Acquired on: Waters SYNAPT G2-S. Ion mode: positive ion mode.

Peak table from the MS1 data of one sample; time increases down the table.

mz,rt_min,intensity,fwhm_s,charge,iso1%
293.208,10.52,2.3e2,13,-,-
231.171,10.52,1.9e2,8,-,-
199.144,10.52,1.7e2,16,-,-
183.958,10.52,1.6e2,5,-,-
233.151,10.52,1.5e2,12,-,-
302.080,10.52,1.5e2,7,-,-
156.037,10.52,1.5e2,8,-,-
219.134,10.52,1.4e2,7,-,-
101.957,10.52,1.4e2,5,-,-
126.954,10.53,3.1e2,15,-,-
271.189,10.53,3.1e2,11,-,-
537.223,10.53,2.7e2,6,-,-
111.962,10.53,2.2e2,7,-,-
293.110,10.53,2.1e2,5,-,-
315.180,10.53,1.6e2,16,-,-
137.958,10.56,4.4e2,4,-,-
623.409,10.56,3.6e2,6,-,-
78.992,10.56,2.9e2,20,-,-
365.212,10.56,2.8e2,6,-,-
181.154,10.56,1.9e2,6,-,-
284.293,10.56,1.6e2,16,-,-
579.378,10.57,4.3e2,5,-,-
537.227,10.57,2.7e2,3,-,-
553.194,10.57,2.3e2,5,-,-
121.095,10.57,2.1e2,28,-,-
236.165,10.58,3.1e2,6,-,-
101.994,10.58,3.1e2,5,-,-
349.211,10.58,2.0e2,5,-,-
281.105,10.58,1.6e2,8,-,-
91.048,10.58,1.5e2,9,-,-
167.138,10.58,1.5e2,3,-,-
167.014,10.58,1.4e2,6,-,-
262.113,10.58,1.2e2,5,-,-
316.323,10.59,4.1e2,3,-,-
193.156,10.59,4.0e2,4,-,-
316.287,10.59,3.1e2,6,-,-
311.184,10.59,2.9e2,6,-,-
263.160,10.59,2.9e2,10,-,-
305.174,10.59,2.8e2,7,-,-
284.238,10.59,2.4e2,11,-,-
379.224,10.59,2.2e2,5,-,-
601.393,10.59,2.2e2,10,-,-
221.146,10.59,2.1e2,9,-,-
203.103,10.59,1.8e2,5,-,-
335.225,10.59,1.5e2,5,-,-
219.170,10.59,1.4e2,2,-,-
167.103,10.59,1.2e2,11,-,-
513.336,10.60,3.5e2,3,2,96
365.209,10.60,3.2e2,22,-,-
327.230,10.60,2.2e2,8,-,-
110.065,10.60,1.7e2,14,-,-
357.245,10.60,1.7e2,9,-,-
279.156,10.60,1.2e2,3,-,-
611.263,10.60,1.2e2,9,-,-
100.503,10.61,3.6e2,9,-,-
189.160,10.61,3.1e2,7,-,-
859.402,10.61,2.2e2,2,-,-
190.928,10.61,2.1e2,14,-,-
133.968,10.61,1.3e2,5,-,-
163.093,10.61,1.2e2,3,-,-
502.259,10.62,3.5e2,3,-,-
343.077,10.62,3.0e2,7,-,-
179.139,10.62,2.6e2,17,-,-
124.949,10.62,2.0e2,48,-,-
769.327,10.62,1.8e2,9,-,-
263.127,10.62,1.8e2,6,-,-
140.984,10.62,1.7e2,5,-,-
301.183,10.62,1.1e2,3,-,-
233.078,10.63,2.4e2,5,-,-
125.958,10.63,2.0e2,7,-,-
339.348,10.63,1.8e2,7,-,-
271.258,10.63,1.7e2,6,-,-
181.105,10.63,1.5e2,11,-,-
213.143,10.64,3.7e2,13,-,-
182.186,10.64,3.5e2,20,-,-
315.122,10.64,2.7e2,6,-,-
351.182,10.64,1.9e2,6,-,-
253.179,10.64,1.2e2,6,-,-
279.233,10.67,2.8e2,9,-,-
307.250,10.67,2.6e2,7,-,-
130.960,10.67,2.2e2,9,-,-
195.133,10.67,2.1e2,9,-,-
159.112,10.67,2.1e2,14,-,-
451.167,10.67,2.0e2,20,-,-
327.200,10.67,1.9e2,6,-,-
231.135,10.67,1.5e2,7,-,-
323.184,10.67,1.4e2,7,-,-
109.962,10.69,2.5e2,7,-,-
153.085,10.69,1.8e2,13,-,-
83.079,10.69,1.2e2,9,-,-
242.282,10.71,3.9e2,3,-,-
88.995,10.71,2.4e2,21,-,-
542.404,10.71,2.4e2,5,-,-
436.353,10.71,2.3e2,17,-,-
105.063,10.71,2.1e2,16,-,-
163.069,10.71,1.5e2,23,-,-
151.106,10.71,1.4e2,15,-,-
293.213,10.72,2.6e2,8,-,-
505.197,10.72,1.9e2,9,-,-
155.065,10.72,1.4e2,9,-,-
156.037,10.72,1.3e2,8,-,-
181.098,10.72,1.3e2,6,-,-
161.126,10.74,1.9e2,14,-,-
247.165,10.74,1.7e2,6,-,-
101.958,10.74,1.5e2,8,-,-
215.886,10.75,2.0e2,8,-,-
213.109,10.75,1.9e2,6,-,-
197.912,10.75,1.5e2,9,-,-
325.216,10.78,4.2e2,9,-,-
81.063,10.78,1.9e2,13,-,-
142.981,10.78,1.7e2,6,-,-
207.131,10.78,1.6e2,15,-,-
191.937,10.78,1.1e2,5,-,-
95.079,10.79,3.8e2,6,-,-
251.198,10.79,2.8e2,18,-,-
233.071,10.79,2.5e2,11,-,-
153.121,10.79,2.3e2,6,-,-
175.108,10.79,2.2e2,13,-,-
166.092,10.79,2.0e2,13,-,-
107.078,10.79,1.4e2,10,-,-
344.319,10.80,4.0e2,4,-,-
415.129,10.80,3.5e2,5,-,-
247.076,10.80,2.9e2,3,-,-
285.095,10.80,2.8e2,13,-,-
231.136,10.80,2.1e2,3,-,-
158.149,10.80,1.8e2,5,-,-
123.110,10.80,1.7e2,15,-,-
293.172,10.80,1.6e2,12,-,-
489.225,10.80,1.3e2,8,-,-
215.125,10.82,4.3e2,8,-,-
399.156,10.82,4.0e2,7,-,-
400.160,10.82,2.5e2,3,-,-
207.171,10.82,2.2e2,27,-,-
674.530,10.82,1.4e2,9,-,-
256.082,10.83,3.8e2,3,-,-
257.095,10.83,3.3e2,5,-,-
240.163,10.83,3.2e2,3,-,-
311.185,10.83,2.9e2,6,-,-
303.193,10.83,2.5e2,5,-,-
213.141,10.83,2.3e2,13,-,-
343.334,10.83,2.3e2,5,-,-
179.057,10.83,2.1e2,11,-,-
199.092,10.83,1.7e2,9,-,-
339.163,10.84,2.8e2,6,-,-
173.150,10.84,2.8e2,5,-,-
91.022,10.84,2.2e2,7,-,-
253.121,10.84,2.0e2,10,-,-
840.332,10.84,1.7e2,8,-,-
238.109,10.84,1.6e2,4,-,-
193.156,10.84,1.5e2,6,-,-
233.151,10.84,1.5e2,8,-,-
203.139,10.84,1.2e2,8,-,-
171.144,10.85,3.9e2,15,-,-
355.211,10.85,3.1e2,17,-,-
138.966,10.85,2.5e2,7,-,-
138.975,10.85,1.6e2,4,-,-
111.962,10.87,2.4e2,13,-,-
269.173,10.87,2.0e2,14,-,-
125.101,10.87,1.6e2,7,-,-
131.079,10.87,1.5e2,13,-,-
299.201,10.87,1.0e2,11,-,-
149.127,10.89,4.3e2,7,-,-
89.052,10.89,1.9e2,5,-,-
257.134,10.89,1.7e2,21,-,-
189.159,10.89,1.5e2,8,-,-
163.034,10.91,3.7e2,12,-,-
230.116,10.91,3.7e2,4,-,-
219.134,10.91,3.0e2,4,-,-
163.143,10.91,3.0e2,19,-,-
177.122,10.91,2.8e2,12,-,-
143.975,10.91,2.8e2,13,-,-
102.948,10.91,2.3e2,67,-,-
307.225,10.91,2.1e2,10,-,-
104.065,10.91,1.9e2,9,-,-
151.141,10.91,1.8e2,4,-,-
199.177,10.91,1.8e2,46,-,-
99.955,10.91,1.7e2,10,-,-
307.192,10.93,3.5e2,8,-,-
247.166,10.93,2.4e2,6,-,-
284.297,10.93,2.2e2,11,-,-
309.206,10.93,2.0e2,20,-,-
319.228,10.93,1.8e2,11,-,-
291.192,10.93,1.5e2,6,-,-
253.215,10.94,4.1e2,9,-,-
183.109,10.94,3.8e2,52,-,-
325.238,10.94,2.7e2,13,-,-
177.159,10.94,2.4e2,18,-,-
187.143,10.94,2.0e2,13,-,-
507.235,10.95,4.3e2,13,-,-
107.079,10.95,2.4e2,9,-,-
237.090,10.95,1.5e2,10,-,-
277.217,10.95,1.2e2,10,-,-
138.096,10.99,4.2e2,11,-,-
122.064,10.99,3.5e2,9,-,-
192.144,10.99,3.0e2,8,-,-
312.329,10.99,2.6e2,10,-,-
167.067,10.99,2.3e2,10,-,-
281.102,10.99,2.1e2,14,-,-
150.097,10.99,2.0e2,9,-,-
235.203,10.99,1.5e2,9,-,-
241.066,10.99,1.5e2,5,-,-
115.973,10.99,1.3e2,14,-,-
453.220,11.02,4.3e2,14,-,-
223.165,11.02,2.1e2,10,-,-
77.031,11.02,2.0e2,12,-,-
130.960,11.02,1.4e2,9,-,-
429.245,11.02,1.3e2,12,-,-
379.226,11.05,3.9e2,11,-,-
237.144,11.05,3.5e2,16,-,-
289.179,11.05,2.0e2,11,-,-
225.109,11.05,1.2e2,6,-,-
381.171,11.06,3.6e2,3,-,-
112.960,11.06,2.7e2,31,-,-
127.973,11.06,2.3e2,48,-,-
157.078,11.06,1.9e2,15,-,-
327.232,11.06,1.1e2,8,-,-
135.074,11.08,2.7e2,23,-,-
279.195,11.08,2.6e2,29,-,-
323.164,11.08,2.6e2,11,-,-
181.154,11.08,2.5e2,16,-,-
149.127,11.08,1.6e2,8,-,-
133.095,11.09,2.9e2,13,-,-
100.503,11.09,2.7e2,25,-,-
167.014,11.09,1.6e2,41,-,-
165.985,11.11,3.4e2,16,-,-
325.198,11.11,2.7e2,10,-,-
237.183,11.11,2.6e2,10,-,-
277.178,11.11,2.1e2,16,-,-
367.268,11.11,1.9e2,26,-,-
158.091,11.11,1.8e2,12,-,-
413.225,11.11,1.7e2,13,-,-
213.141,11.11,1.7e2,13,-,-
139.105,11.11,1.6e2,24,-,-
101.957,11.11,1.5e2,22,-,-
358.177,11.12,3.6e2,13,-,-
233.077,11.12,2.2e2,9,-,-
729.339,11.12,1.7e2,10,-,-
93.062,11.12,1.4e2,13,-,-
783.355,11.13,4.4e2,6,-,-
223.110,11.13,3.7e2,10,-,-
171.097,11.13,3.4e2,13,-,-
181.116,11.13,2.7e2,13,-,-
265.254,11.13,2.2e2,18,-,-
179.137,11.13,1.6e2,5,-,-
671.294,11.15,4.4e2,9,-,-
83.078,11.15,2.3e2,20,-,-
284.236,11.15,2.0e2,11,-,-
267.195,11.15,2.0e2,21,-,-
231.136,11.15,1.9e2,11,-,-
441.302,11.15,1.6e2,10,-,-
133.968,11.15,1.4e2,14,-,-
150.097,11.21,3.5e2,17,-,-
436.355,11.21,3.0e2,25,-,-
114.085,11.21,2.0e2,13,-,-
105.063,11.21,1.9e2,11,-,-
158.148,11.21,1.3e2,14,-,-
142.984,11.21,1.2e2,12,-,-
98.977,11.23,3.9e2,5,-,-
103.069,11.23,3.4e2,13,-,-
155.080,11.23,2.6e2,11,-,-
200.198,11.23,2.5e2,15,-,-
312.328,11.23,1.9e2,13,-,-
205.193,11.23,1.4e2,11,-,-
165.064,11.23,1.3e2,16,-,-
122.957,11.25,3.6e2,26,-,-
295.227,11.25,2.9e2,12,-,-
338.342,11.25,2.2e2,11,-,-
91.499,11.25,2.1e2,14,-,-
78.992,11.25,1.5e2,10,-,-
339.163,11.27,4.0e2,11,-,-
284.268,11.27,3.6e2,3,-,-
233.074,11.27,3.2e2,39,-,-
285.201,11.27,2.6e2,19,-,-
281.246,11.27,2.6e2,16,-,-
143.975,11.27,2.5e2,11,-,-
256.297,11.27,2.4e2,6,-,-
167.981,11.27,2.0e2,11,-,-
177.109,11.27,1.7e2,13,-,-
156.885,11.27,1.6e2,8,-,-
149.056,11.29,4.3e2,8,-,-
197.113,11.29,3.4e2,10,-,-
263.235,11.29,1.7e2,21,-,-
163.071,11.29,1.2e2,12,-,-
489.221,11.29,1.2e2,7,-,-
271.114,11.31,2.1e2,11,-,-
307.225,11.31,2.0e2,11,-,-
163.034,11.33,3.5e2,6,-,-
257.135,11.33,3.1e2,12,-,-
140.988,11.33,3.1e2,52,-,-
177.158,11.33,2.7e2,20,-,-
367.250,11.33,2.4e2,12,-,-
476.182,11.33,2.1e2,11,-,-
337.182,11.33,1.5e2,13,-,-
117.062,11.33,1.4e2,17,-,-
1069.420,11.35,3.3e2,8,-,-
213.885,11.35,2.9e2,26,-,-
121.022,11.35,2.5e2,5,-,-
291.193,11.35,2.2e2,28,-,-
223.168,11.35,2.0e2,12,-,-
225.106,11.35,1.7e2,20,-,-
365.210,11.37,3.2e2,10,-,-
325.201,11.37,2.3e2,10,-,-
321.207,11.37,2.2e2,29,-,-
197.126,11.37,2.0e2,11,-,-
381.187,11.37,2.0e2,11,-,-
350.256,11.37,2.0e2,22,-,-
114.096,11.37,1.6e2,6,-,-
783.355,11.37,1.5e2,8,-,-
305.212,11.37,1.4e2,8,-,-
89.053,11.37,1.4e2,11,-,-
227.198,11.39,4.4e2,20,-,-
281.102,11.39,3.2e2,22,-,-
113.054,11.39,3.0e2,13,-,-
295.225,11.39,2.8e2,6,-,-
261.111,11.39,2.6e2,7,-,-
170.091,11.39,2.6e2,31,-,-
213.107,11.39,2.5e2,24,-,-
145.095,11.39,1.6e2,17,-,-
752.616,11.39,1.4e2,10,-,-
211.165,11.42,4.4e2,17,-,-
91.048,11.42,2.8e2,12,-,-
327.196,11.42,2.5e2,9,-,-
269.190,11.42,2.0e2,16,-,-
397.278,11.42,1.4e2,6,-,-
323.188,11.43,3.1e2,20,-,-
441.307,11.43,2.5e2,13,-,-
257.151,11.43,1.7e2,13,-,-
125.064,11.43,1.2e2,7,-,-
301.077,11.44,3.2e2,8,-,-
279.230,11.44,3.1e2,14,-,-
339.159,11.44,2.2e2,10,-,-
819.389,11.44,1.9e2,18,-,-
275.162,11.44,1.9e2,16,-,-
219.133,11.44,1.6e2,13,-,-
115.973,11.44,1.5e2,5,-,-
190.105,11.44,1.2e2,10,-,-
173.073,11.46,3.6e2,9,-,-
563.244,11.46,2.7e2,7,-,-
428.381,11.46,2.4e2,12,-,-
547.266,11.46,2.4e2,7,-,-
498.376,11.46,2.3e2,5,-,-
166.092,11.46,2.1e2,9,-,-
175.129,11.46,1.7e2,14,-,-
365.038,11.48,3.6e2,4,-,-
117.953,11.48,3.4e2,46,-,-
163.093,11.48,2.9e2,22,-,-
748.469,11.48,2.1e2,5,-,-
460.202,11.48,2.0e2,24,-,-
359.175,11.48,2.0e2,8,-,-
213.183,11.48,1.9e2,7,-,-
335.126,11.48,1.8e2,14,-,-
340.162,11.48,1.6e2,5,-,-
261.130,11.48,1.6e2,7,-,-
109.095,11.49,4.3e2,12,-,-
427.289,11.49,3.5e2,14,-,-
181.155,11.49,3.2e2,9,-,-
495.260,11.49,3.2e2,4,-,-
195.025,11.49,2.8e2,28,-,-
295.188,11.49,2.4e2,10,-,-
273.186,11.49,1.5e2,6,-,-
219.208,11.49,1.4e2,6,-,-
429.249,11.51,3.0e2,32,-,-
577.154,11.51,3.0e2,5,-,-
481.230,11.51,2.9e2,7,-,-
125.076,11.51,2.2e2,20,-,-
225.109,11.51,1.5e2,5,-,-
413.275,11.52,3.9e2,5,-,-
465.256,11.52,3.1e2,5,-,-
417.386,11.52,3.0e2,5,-,-
253.216,11.52,2.7e2,7,-,-
215.887,11.52,2.4e2,9,-,-
250.179,11.52,2.0e2,11,-,-
136.081,11.54,4.1e2,6,-,-
398.171,11.54,3.3e2,22,-,-
157.078,11.54,2.1e2,11,-,-
165.122,11.54,1.7e2,14,-,-
291.196,11.54,1.5e2,13,-,-
505.196,11.55,3.4e2,6,-,-
337.239,11.55,3.1e2,11,-,-
251.162,11.55,2.9e2,17,-,-
476.178,11.55,2.5e2,8,-,-
92.960,11.55,1.7e2,22,-,-
277.214,11.57,3.1e2,5,-,-
372.193,11.57,2.9e2,9,-,-
121.095,11.57,2.6e2,54,-,-
307.188,11.57,2.2e2,12,-,-
213.885,11.57,2.1e2,17,-,-
441.303,11.57,1.8e2,9,-,-
705.532,11.57,1.7e2,12,-,-
305.211,11.57,1.6e2,6,-,-
145.949,11.57,1.5e2,3,-,-
338.111,11.57,1.5e2,10,-,-
329.250,11.57,1.5e2,7,-,-
303.195,11.57,1.1e2,5,-,-
309.185,11.58,4.3e2,4,-,-
767.375,11.58,3.9e2,5,-,-
91.022,11.58,2.2e2,28,-,-
99.958,11.58,2.1e2,13,-,-
217.104,11.59,3.7e2,9,-,-
165.986,11.59,2.8e2,32,-,-
